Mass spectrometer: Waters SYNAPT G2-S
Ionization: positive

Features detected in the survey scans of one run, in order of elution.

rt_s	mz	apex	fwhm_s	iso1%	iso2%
946	547.4679	7.3e2	50	-	-
946	210.9898	6.4e2	46	-	-
946	415.2498	6.1e2	29	-	-
951	813.6867	1.2e3	29	-	-
951	120.9822	1.0e3	53	-	-
951	839.7053	1.0e3	24	-	-
951	577.1234	9.1e2	86	59	-
951	640.5846	8.2e2	46	-	-
951	495.4381	8.2e2	37	-	-
951	402.9803	6.8e2	54	-	-
951	103.0753	5.4e2	37	-	-
951	373.0626	5.3e2	61	-	-
955	369.3505	1.1e3	42	-	-
955	535.4668	1.1e3	46	-	-
955	191.0009	8.8e2	98	-	-
955	815.7034	8.6e2	46	-	-
955	282.9925	8.5e2	112	-	-
955	445.0809	8.4e2	110	-	-
955	372.1002	5.8e2	32	-	-
955	209.9139	5.4e2	49	-	-
959	297.2162	1.2e3	205	-	-
959	605.5482	9.3e2	37	-	-
959	248.0586	9.0e2	83	-	-
959	816.7054	7.8e2	32	-	-
959	446.1170	7.4e2	25	-	-
959	766.6788	6.1e2	119	-	-
959	570.5953	6.0e2	46	-	-
959	298.0458	5.8e2	74	-	-
959	147.0655	5.6e2	234	-	-
963	789.6203	1.4e3	16	-	-
963	829.7220	1.3e3	29	66	-
963	835.7471	1.2e3	54	-	-
963	841.7180	1.1e3	25	-	-
963	848.6888	1.1e3	29	-	-
963	308.0236	1.0e3	66	-	-
963	737.6367	9.8e2	37	48	-
963	313.2721	7.5e2	115	-	-
963	401.9839	7.3e2	74	-	-
963	787.5913	6.8e2	29	-	-
963	195.1125	6.5e2	140	-	-
